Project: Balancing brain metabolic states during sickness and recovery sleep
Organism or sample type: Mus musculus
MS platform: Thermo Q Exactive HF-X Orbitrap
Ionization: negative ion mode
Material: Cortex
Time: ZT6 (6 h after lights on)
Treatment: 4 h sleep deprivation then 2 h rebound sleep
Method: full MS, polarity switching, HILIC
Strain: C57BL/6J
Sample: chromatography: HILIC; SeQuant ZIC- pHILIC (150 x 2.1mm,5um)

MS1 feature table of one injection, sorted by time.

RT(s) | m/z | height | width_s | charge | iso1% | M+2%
379 | 73.029 | 3.0e6 | 28 | - | - | -
379 | 95.980 | 9.4e5 | 11 | - | - | -
379 | 76.970 | 8.8e5 | 59 | - | - | -
379 | 254.015 | 4.4e5 | 35 | - | - | -
381 | 93.034 | 4.4e6 | 41 | - | - | -
381 | 121.029 | 4.3e6 | 41 | - | - | -
381 | 101.061 | 4.3e6 | 15 | - | - | -
382 | 157.123 | 4.7e6 | 122 | - | - | -
382 | 84.009 | 1.4e6 | 33 | - | - | -
382 | 170.997 | 1.3e6 | 26 | - | - | -
382 | 111.009 | 1.3e6 | 30 | - | - | -
382 | 87.009 | 9.4e5 | 9 | - | - | -
382 | 391.065 | 7.2e5 | 25 | 1 | 13 | -
382 | 78.959 | 5.8e5 | 25 | - | - | -
383 | 163.061 | 8.3e5 | 5 | - | - | -
383 | 383.047 | 3.5e5 | 38 | - | - | -
384 | 389.049 | 3.0e5 | 24 | - | - | -
385 | 154.057 | 3.0e6 | 5 | - | - | -
385 | 200.041 | 6.9e5 | 29 | - | - | -
385 | 350.109 | 4.6e5 | 27 | - | - | -
386 | 147.030 | 1.6e6 | 26 | - | - | -
386 | 174.957 | 9.4e5 | 30 | - | - | -
386 | 105.019 | 7.1e5 | 28 | - | - | -
387 | 96.970 | 2.3e6 | 12 | - | - | -
387 | 152.996 | 1.4e6 | 29 | - | - | -
388 | 226.996 | 1.7e6 | 5 | - | - | -
388 | 390.134 | 3.2e5 | 8 | 1 | 18 | -
390 | 123.022 | 5.8e5 | 28 | - | - | -
391 | 148.044 | 4.5e6 | 14 | 1 | 5 | 5
391 | 138.020 | 3.8e6 | 54 | - | - | -
391 | 163.061 | 2.5e6 | 9 | 1 | 7 | 2
391 | 147.030 | 1.8e6 | 9 | - | - | -
391 | 208.986 | 1.1e6 | 5 | - | - | -
391 | 136.040 | 3.0e5 | 14 | - | - | -
392 | 154.057 | 4.4e6 | 10 | - | - | -
392 | 95.980 | 9.5e5 | 11 | - | - | -
394 | 166.994 | 1.2e6 | 14 | - | - | -
394 | 85.029 | 1.0e6 | 10 | - | - | -
394 | 174.956 | 1.0e6 | 9 | - | - | -
395 | 87.009 | 1.2e6 | 18 | - | - | -
395 | 372.970 | 1.1e6 | 65 | - | - | -
395 | 102.056 | 7.6e5 | 55 | - | - | -
395 | 96.977 | 7.5e5 | 96 | - | - | -
396 | 95.980 | 9.4e5 | 5 | - | - | -
398 | 173.057 | 6.2e5 | 20 | - | - | -
399 | 98.967 | 4.6e6 | 7 | - | - | -
399 | 143.108 | 3.5e6 | 30 | - | - | -
399 | 222.098 | 7.9e5 | 14 | 1 | 10 | -
400 | 93.034 | 4.2e6 | 15 | - | - | -
400 | 219.175 | 3.8e6 | 69 | - | - | -
401 | 258.075 | 7.4e5 | 12 | 1 | 11 | 33
401 | 259.130 | 3.6e5 | 9 | - | - | -
403 | 165.019 | 1.6e6 | 11 | - | - | -
404 | 246.057 | 3.6e6 | 12 | - | - | -
404 | 147.030 | 1.9e6 | 9 | - | - | -
404 | 489.239 | 3.0e5 | 12 | 1 | 32 | -
407 | 111.009 | 1.2e6 | 7 | - | - | -
407 | 84.009 | 1.1e6 | 15 | - | - | -
407 | 123.021 | 5.1e5 | 15 | - | - | -
408 | 95.980 | 9.3e5 | 17 | - | - | -
408 | 187.097 | 7.7e5 | 9 | 1 | 12 | -
408 | 93.045 | 4.0e5 | 8 | - | - | -
409 | 87.045 | 3.1e6 | 7 | - | - | -
409 | 165.019 | 1.7e6 | 5 | 1 | 8 | -
410 | 73.029 | 2.7e6 | 15 | - | - | -
410 | 174.956 | 1.4e6 | 14 | - | - | -
411 | 203.082 | 4.0e6 | 10 | 1 | 10 | 4
411 | 219.175 | 3.6e6 | 15 | - | - | -
411 | 242.078 | 1.9e6 | 9 | 1 | 10 | -
411 | 75.009 | 4.8e5 | 26 | - | - | -
412 | 278.055 | 1.2e6 | 10 | 1 | 10 | 34
412 | 142.998 | 1.1e6 | 16 | - | - | -
412 | 316.981 | 8.0e5 | 8 | - | - | -
412 | 78.959 | 5.8e5 | 12 | - | - | -
412 | 334.991 | 4.6e5 | 10 | - | - | -
413 | 196.065 | 2.5e6 | 20 | 1 | 6 | -
413 | 89.024 | 1.9e6 | 15 | - | - | -
413 | 239.003 | 1.2e6 | 9 | - | - | -
413 | 85.029 | 1.0e6 | 15 | - | - | -
413 | 327.057 | 5.0e5 | 8 | - | - | -
413 | 279.053 | 3.2e5 | 8 | - | - | -
413 | 238.007 | 3.1e5 | 9 | - | - | -
414 | 87.045 | 3.1e6 | 8 | - | - | -
416 | 111.009 | 1.6e6 | 12 | - | - | -
416 | 212.023 | 6.6e5 | 8 | - | - | -
417 | 147.030 | 2.9e6 | 14 | - | - | -
417 | 189.040 | 1.0e6 | 8 | 1 | 8 | -
417 | 134.894 | 9.5e5 | 19 | - | - | -
417 | 258.921 | 6.3e5 | 24 | - | - | -
417 | 96.977 | 4.9e5 | 14 | - | - | -
417 | 153.030 | 4.4e5 | 8 | - | - | -
417 | 247.060 | 4.0e5 | 25 | - | - | -
417 | 94.990 | 3.9e5 | 27 | - | - | -
417 | 107.036 | 3.1e5 | 6 | - | - | -
417 | 134.865 | 3.0e5 | 26 | - | - | -
417 | 195.811 | 3.0e5 | 6 | - | - | -
418 | 243.062 | 4.0e6 | 10 | 1 | 10 | -
418 | 181.029 | 2.9e6 | 10 | 1 | 5 | 5
418 | 256.059 | 2.5e6 | 14 | 1 | 8 | 30
418 | 142.998 | 1.7e6 | 6 | - | - | -
418 | 92.928 | 1.0e6 | 16 | - | - | -
418 | 96.962 | 3.5e5 | 10 | - | - | -
419 | 208.934 | 3.6e6 | 16 | - | - | -
419 | 330.919 | 8.8e5 | 19 | 1 | 23 | 43
419 | 312.908 | 7.3e5 | 21 | 1 | 28 | 53
419 | 94.925 | 6.6e5 | 16 | - | - | -
419 | 178.054 | 5.4e5 | 27 | - | - | -
419 | 211.039 | 5.2e5 | 9 | - | - | -
419 | 198.954 | 3.7e5 | 76 | - | - | -
419 | 188.093 | 3.2e5 | 50 | - | - | -
420 | 145.014 | 1.2e6 | 25 | - | - | -
420 | 96.977 | 7.9e5 | 18 | - | - | -
420 | 70.946 | 7.9e5 | 11 | - | - | -
420 | 286.912 | 5.4e5 | 14 | - | - | -
420 | 258.075 | 5.2e5 | 10 | - | - | -
421 | 101.061 | 3.8e6 | 8 | - | - | -
421 | 129.092 | 2.2e6 | 5 | - | - | -
421 | 248.054 | 1.8e6 | 28 | 1 | 9 | -
421 | 174.956 | 1.7e6 | 11 | - | - | -
421 | 210.931 | 1.5e6 | 15 | - | - | -
421 | 117.019 | 9.7e5 | 106 | - | - | -
421 | 215.033 | 8.7e5 | 17 | 1 | 9 | 36
421 | 130.957 | 6.9e5 | 9 | - | - | -
421 | 72.943 | 6.1e5 | 12 | - | - | -
421 | 97.973 | 6.0e5 | 17 | - | - | -
421 | 132.868 | 4.9e5 | 29 | - | - | -
421 | 123.022 | 4.3e5 | 35 | - | - | -
421 | 232.924 | 3.6e5 | 17 | - | - | -
422 | 147.030 | 3.1e6 | 10 | - | - | -
422 | 196.065 | 2.6e6 | 8 | - | - | -
422 | 87.009 | 2.1e6 | 38 | - | - | -
422 | 142.998 | 1.8e6 | 7 | 1 | 5 | -
422 | 294.993 | 1.7e6 | 16 | 1 | 4 | -
422 | 226.012 | 1.6e6 | 17 | 1 | 9 | 36
422 | 111.009 | 1.5e6 | 9 | - | - | -
422 | 269.054 | 1.2e6 | 8 | 1 | 8 | 33
422 | 209.030 | 1.2e6 | 36 | - | - | -
422 | 134.895 | 1.0e6 | 8 | - | - | -
422 | 189.004 | 9.0e5 | 27 | - | - | -
422 | 78.959 | 5.2e5 | 11 | - | - | -
422 | 132.030 | 4.5e5 | 8 | - | - | -
422 | 293.997 | 3.7e5 | 19 | - | - | -
422 | 185.022 | 3.6e5 | 7 | - | - | -
422 | 161.009 | 3.4e5 | 25 | - | - | -
422 | 139.016 | 3.1e5 | 8 | - | - | -
423 | 252.066 | 1.5e6 | 10 | 1 | 8 | 6
423 | 99.009 | 1.0e6 | 37 | - | - | -
423 | 112.988 | 7.3e5 | 25 | - | - | -
423 | 197.808 | 7.2e5 | 5 | - | - | -
423 | 71.014 | 5.4e5 | 27 | - | - | -
423 | 158.046 | 5.4e5 | 9 | - | - | -
423 | 195.811 | 5.1e5 | 5 | - | - | -
423 | 136.891 | 3.1e5 | 26 | - | - | -
425 | 174.956 | 1.6e6 | 9 | - | - | -
425 | 145.014 | 1.4e6 | 8 | 1 | 5 | -
425 | 84.009 | 1.3e6 | 25 | - | - | -
425 | 85.029 | 1.2e6 | 11 | - | - | -
425 | 95.980 | 9.7e5 | 5 | - | - | -
425 | 187.038 | 4.4e5 | 9 | - | - | -
425 | 143.046 | 3.6e5 | 8 | - | - | -
426 | 93.034 | 4.2e6 | 15 | - | - | -
426 | 242.080 | 5.4e5 | 10 | - | - | -
427 | 115.076 | 4.7e6 | 10 | - | - | -
427 | 138.020 | 3.3e6 | 9 | - | - | -
428 | 122.085 | 4.7e6 | 10 | - | - | -
428 | 121.029 | 4.5e6 | 19 | - | - | -
428 | 143.108 | 3.3e6 | 17 | - | - | -
428 | 129.092 | 2.5e6 | 17 | - | - | -
429 | 76.970 | 9.2e5 | 14 | - | - | -
430 | 123.902 | 3.7e5 | 78 | - | - | -
431 | 115.040 | 8.2e5 | 23 | - | - | -
432 | 111.009 | 1.6e6 | 6 | - | - | -
432 | 111.020 | 1.3e6 | 5 | - | - | -
432 | 333.095 | 1.3e6 | 9 | 1 | 12 | -
432 | 102.056 | 7.0e5 | 19 | - | - | -
432 | 333.012 | 3.1e5 | 10 | - | - | -
434 | 87.045 | 3.3e6 | 19 | - | - | -
434 | 151.061 | 2.9e6 | 10 | 1 | 5 | -
434 | 73.029 | 2.8e6 | 15 | - | - | -
435 | 135.030 | 4.2e6 | 7 | - | - | -
435 | 138.020 | 3.5e6 | 7 | - | - | -
435 | 152.996 | 1.2e6 | 9 | - | - | -
435 | 85.029 | 1.2e6 | 10 | - | - | -
435 | 101.024 | 8.9e5 | 56 | - | - | -
436 | 114.056 | 2.9e6 | 5 | - | - | -
436 | 287.052 | 2.5e6 | 9 | 1 | 10 | -
438 | 115.076 | 4.8e6 | 9 | - | - | -
438 | 147.030 | 3.4e6 | 11 | - | - | -
438 | 143.108 | 3.4e6 | 7 | - | - | -
439 | 219.175 | 3.8e6 | 23 | - | - | -
439 | 185.012 | 6.0e5 | 9 | - | - | -
440 | 101.061 | 4.3e6 | 19 | - | - | -
440 | 139.985 | 1.8e6 | 6 | - | - | -
440 | 78.959 | 5.5e5 | 19 | - | - | -
440 | 327.057 | 3.4e5 | 10 | - | - | -
440 | 316.981 | 3.3e5 | 10 | - | - | -
442 | 96.970 | 3.1e6 | 16 | - | - | -
442 | 120.070 | 3.1e6 | 7 | - | - | -
442 | 115.040 | 8.9e5 | 7 | - | - | -
442 | 336.898 | 3.3e5 | 70 | - | - | -
443 | 211.001 | 2.4e6 | 5 | 1 | 9 | -
443 | 123.045 | 6.7e5 | 10 | - | - | -
445 | 165.019 | 1.9e6 | 11 | 1 | 8 | -
446 | 211.001 | 4.2e6 | 7 | 1 | 5 | -
446 | 165.040 | 3.4e6 | 15 | 1 | 6 | -
446 | 96.977 | 6.7e5 | 10 | - | - | -
447 | 121.029 | 4.4e6 | 9 | - | - | -
447 | 101.061 | 4.2e6 | 6 | - | - | -
447 | 147.030 | 4.0e6 | 9 | - | - | -
447 | 219.175 | 3.8e6 | 6 | - | - | -
447 | 143.108 | 3.4e6 | 9 | - | - | -
448 | 157.123 | 4.7e6 | 44 | - | - | -
448 | 73.029 | 3.0e6 | 19 | - | - | -
448 | 95.980 | 1.0e6 | 37 | - | - | -
448 | 172.958 | 9.1e5 | 30 | - | - | -
449 | 115.040 | 8.9e5 | 14 | - | - | -
451 | 121.029 | 4.3e6 | 11 | - | - | -
451 | 138.020 | 3.4e6 | 7 | - | - | -
451 | 156.946 | 5.9e5 | 54 | - | - | -
453 | 197.022 | 2.4e6 | 9 | 1 | 5 | -
453 | 116.928 | 5.5e5 | 43 | - | - | -
453 | 78.959 | 5.4e5 | 10 | - | - | -
454 | 167.021 | 3.6e6 | 9 | 1 | 5 | -
454 | 143.108 | 3.4e6 | 9 | - | - | -
454 | 226.996 | 2.0e6 | 6 | - | - | -
454 | 228.993 | 7.0e5 | 5 | - | - | -
454 | 107.036 | 4.3e5 | 5 | - | - | -
454 | 208.986 | 3.9e5 | 5 | - | - | -
454 | 215.033 | 3.6e5 | 7 | - | - | -
455 | 185.012 | 2.0e6 | 10 | 1 | 4 | 4
456 | 282.084 | 4.8e6 | 9 | 1 | 11 | -
456 | 93.034 | 4.3e6 | 9 | - | - | -
456 | 166.994 | 1.1e6 | 61 | - | - | -
456 | 361.007 | 5.7e5 | 14 | 1 | 10 | -
457 | 85.029 | 1.3e6 | 21 | - | - | -
457 | 179.056 | 7.8e5 | 17 | - | - | -
457 | 379.069 | 3.7e5 | 14 | 1 | 18 | -
457 | 283.030 | 3.4e5 | 11 | - | - | -
458 | 115.076 | 4.9e6 | 18 | - | - | -
458 | 84.009 | 1.3e6 | 21 | - | - | -
458 | 173.009 | 1.1e6 | 10 | - | - | -
458 | 71.014 | 8.2e5 | 29 | - | - | -
458 | 367.105 | 6.8e5 | 8 | 1 | 10 | -
458 | 83.014 | 4.1e5 | 53 | - | - | -
460 | 111.009 | 2.2e6 | 26 | - | - | -
460 | 78.959 | 5.5e5 | 6 | - | - | -
460 | 254.015 | 5.3e5 | 35 | - | - | -
460 | 113.024 | 5.2e5 | 15 | - | - | -
461 | 96.970 | 3.5e6 | 13 | - | - | -
461 | 87.045 | 3.4e6 | 23 | - | - | -
461 | 101.024 | 2.0e6 | 20 | 1 | 5 | -
461 | 165.040 | 1.8e6 | 14 | - | - | -
462 | 138.020 | 3.6e6 | 11 | - | - | -
462 | 222.098 | 3.6e6 | 10 | 1 | 9 | -
462 | 143.108 | 3.4e6 | 7 | - | - | -
462 | 159.077 | 1.6e6 | 11 | 1 | 6 | -
462 | 142.998 | 1.1e6 | 11 | 1 | 5 | -
462 | 160.098 | 5.4e5 | 11 | - | - | -
462 | 152.996 | 3.6e5 | 10 | - | - | -
463 | 341.172 | 1.1e6 | 7 | 1 | 18 | -
463 | 351.199 | 6.6e5 | 8 | - | - | -
463 | 437.070 | 5.5e5 | 9 | 1 | 15 | -
463 | 343.178 | 4.6e5 | 8 | 1 | 14 | -
464 | 115.076 | 4.9e6 | 10 | - | - | -
464 | 173.009 | 1.3e6 | 7 | - | - | -
464 | 391.154 | 7.8e5 | 10 | 1 | 18 | 23
464 | 156.946 | 7.5e5 | 12 | - | - | -
464 | 393.161 | 3.6e5 | 10 | - | - | -
465 | 219.175 | 4.1e6 | 18 | - | - | -
465 | 73.029 | 3.2e6 | 21 | - | - | -
465 | 78.959 | 6.2e5 | 17 | - | - | -
465 | 189.090 | 5.9e5 | 10 | - | - | -
466 | 145.014 | 9.0e5 | 8 | 1 | 8 | -
466 | 401.181 | 5.5e5 | 11 | - | - | -
467 | 76.970 | 9.0e5 | 33 | - | - | -
467 | 96.977 | 6.7e5 | 72 | - | - | -
471 | 157.037 | 9.1e5 | 5 | - | - | -
471 | 156.946 | 7.8e5 | 7 | - | - | -
472 | 195.051 | 3.4e6 | 12 | 1 | 6 | -
472 | 190.036 | 7.4e5 | 44 | - | - | -
474 | 157.037 | 1.2e6 | 6 | 1 | 4 | -
475 | 219.175 | 3.8e6 | 14 | - | - | -
475 | 143.108 | 3.3e6 | 16 | - | - | -
475 | 95.980 | 9.2e5 | 20 | - | - | -
476 | 96.970 | 2.4e6 | 9 | - | - | -
476 | 226.996 | 1.4e6 | 5 | - | - | -
476 | 145.014 | 9.6e5 | 21 | - | - | -
476 | 194.906 | 4.8e5 | 10 | - | - | -
478 | 89.024 | 1.5e6 | 18 | - | - | -
478 | 116.928 | 1.1e6 | 12 | - | - | -
478 | 94.990 | 5.0e5 | 35 | - | - | -
478 | 381.084 | 4.3e5 | 9 | 1 | 15 | -
478 | 363.023 | 3.6e5 | 10 | - | - | -
478 | 376.136 | 3.3e5 | 9 | 1 | 38 | -
479 | 165.040 | 2.4e6 | 12 | - | - | -
479 | 173.009 | 1.2e6 | 16 | - | - | -
479 | 102.056 | 9.0e5 | 59 | - | - | -
479 | 399.095 | 3.0e5 | 9 | - | - | -
480 | 173.093 | 1.4e6 | 10 | 1 | 7 | -
481 | 253.093 | 3.1e5 | 10 | - | - | -
482 | 87.045 | 3.2e6 | 28 | - | - | -
483 | 93.034 | 4.5e6 | 30 | - | - | -
483 | 96.969 | 2.1e6 | 9 | - | - | -
483 | 174.017 | 1.3e6 | 9 | - | - | -
483 | 166.993 | 1.1e6 | 8 | - | - | -
483 | 348.087 | 5.4e5 | 10 | 1 | 12 | -
483 | 211.001 | 3.5e5 | 10 | - | - | -
484 | 219.175 | 3.9e6 | 8 | - | - | -
484 | 165.040 | 3.6e6 | 6 | 1 | 5 | 1
484 | 143.108 | 3.5e6 | 8 | - | - | -
484 | 500.126 | 1.2e6 | 9 | 1 | 20 | -
484 | 170.046 | 5.1e5 | 11 | - | - | -
484 | 381.031 | 3.0e5 | 26 | - | - | -
485 | 85.029 | 1.2e6 | 15 | - | - | -
485 | 617.205 | 1.1e6 | 8 | 1 | 25 | -
485 | 320.092 | 5.3e5 | 10 | 1 | 16 | -
485 | 518.136 | 5.1e5 | 11 | 1 | 20 | -
485 | 519.186 | 4.2e5 | 12 | 1 | 21 | -
487 | 138.019 | 3.5e6 | 29 | - | - | -
487 | 290.088 | 1.8e6 | 9 | 1 | 11 | -
487 | 84.009 | 1.4e6 | 17 | - | - | -
488 | 129.092 | 2.5e6 | 56 | - | - | -
488 | 383.046 | 1.4e6 | 47 | - | - | -
488 | 401.057 | 1.1e6 | 27 | 1 | 15 | -
488 | 333.049 | 5.7e5 | 11 | - | - | -
489 | 101.061 | 4.4e6 | 48 | - | - | -
489 | 209.030 | 2.7e6 | 62 | - | - | -
489 | 96.969 | 2.1e6 | 6 | - | - | -
490 | 174.017 | 4.3e6 | 7 | - | - | -
490 | 95.980 | 8.7e5 | 55 | - | - | -
490 | 148.033 | 4.8e5 | 56 | - | - | -
491 | 171.139 | 1.8e6 | 210 | - | - | -
491 | 145.014 | 8.6e5 | 19 | - | - | -
492 | 143.108 | 3.5e6 | 7 | - | - | -
492 | 111.009 | 3.0e6 | 35 | - | - | -
492 | 71.014 | 7.1e5 | 18 | - | - | -
492 | 347.103 | 4.3e5 | 20 | - | - | -
493 | 78.959 | 7.3e5 | 26 | - | - | -
495 | 190.036 | 1.0e6 | 24 | - | - | -
495 | 102.020 | 4.3e5 | 32 | - | - | -
496 | 93.034 | 4.4e6 | 12 | - | - | -
496 | 121.029 | 4.2e6 | 11 | - | - | -
496 | 174.957 | 3.6e6 | 55 | - | - | -
496 | 356.976 | 4.3e5 | 10 | - | - | -
497 | 83.014 | 4.9e5 | 45 | - | - | -
498 | 96.969 | 2.1e6 | 25 | - | - | -
498 | 288.120 | 9.5e5 | 9 | - | - | -
498 | 175.016 | 8.0e5 | 13 | - | - | -
498 | 386.113 | 7.2e5 | 10 | - | - | -
498 | 175.042 | 6.9e5 | 9 | - | - | -
498 | 174.899 | 5.4e5 | 95 | - | - | -
498 | 189.004 | 5.2e5 | 35 | - | - | -
499 | 115.076 | 4.9e6 | 6 | - | - | -
499 | 143.108 | 3.5e6 | 25 | - | - | -
499 | 373.039 | 2.4e6 | 8 | 1 | 29 | 73
499 | 253.002 | 1.7e6 | 9 | - | - | -
499 | 348.933 | 1.3e6 | 8 | - | - | -
499 | 365.036 | 1.1e6 | 12 | 1 | 16 | -
499 | 71.014 | 1.0e6 | 7 | - | - | -
499 | 93.001 | 1.0e6 | 230 | - | - | -
499 | 175.011 | 6.9e5 | 10 | - | - | -
499 | 372.031 | 6.4e5 | 6 | - | - | -
499 | 389.013 | 4.9e5 | 7 | - | - | -
499 | 392.052 | 3.4e5 | 10 | - | - | -
499 | 420.083 | 3.4e5 | 9 | - | - | -
499 | 358.974 | 3.3e5 | 8 | - | - | -
499 | 217.003 | 3.1e5 | 19 | - | - | -
499 | 572.080 | 3.0e5 | 7 | - | - | -
500 | 157.123 | 4.9e6 | 17 | - | - | -
500 | 87.045 | 3.4e6 | 8 | - | - | -
500 | 175.028 | 3.3e6 | 10 | - | - | -
500 | 350.049 | 1.6e6 | 12 | - | - | -
500 | 156.946 | 1.5e6 | 27 | - | - | -
500 | 393.048 | 1.2e6 | 11 | - | - | -
500 | 99.009 | 1.2e6 | 73 | - | - | -
500 | 421.079 | 1.1e6 | 10 | 1 | 15 | -
500 | 423.095 | 6.1e5 | 9 | - | - | -
500 | 172.901 | 6.0e5 | 16 | - | - | -
500 | 437.020 | 5.9e5 | 8 | - | - | -
500 | 234.923 | 5.6e5 | 38 | - | - | -
500 | 234.991 | 5.5e5 | 9 | - | - | -
500 | 263.070 | 3.6e5 | 10 | - | - | -
501 | 93.034 | 4.7e6 | 16 | - | - | -
501 | 118.051 | 4.7e6 | 6 | 1 | 6 | -
501 | 358.046 | 3.9e6 | 12 | 1 | 15 | 47
501 | 85.029 | 1.4e6 | 21 | - | - | -
501 | 112.988 | 1.1e6 | 37 | - | - | -
501 | 278.998 | 5.0e5 | 15 | - | - | -
501 | 391.032 | 4.9e5 | 8 | - | - | -
501 | 175.701 | 4.8e5 | 11 | - | - | -
501 | 257.007 | 4.5e5 | 10 | - | - | -
501 | 86.001 | 3.8e5 | 6 | - | - | -
501 | 393.013 | 3.7e5 | 7 | - | - | -
502 | 135.030 | 2.1e6 | 12 | - | - | -
502 | 335.095 | 1.3e6 | 10 | - | - | -
502 | 322.021 | 9.5e5 | 6 | - | - | -
502 | 201.021 | 5.7e5 | 11 | - | - | -
502 | 172.958 | 4.5e5 | 9 | - | - | -
502 | 207.014 | 3.6e5 | 17 | - | - | -
502 | 321.013 | 3.5e5 | 6 | - | - | -
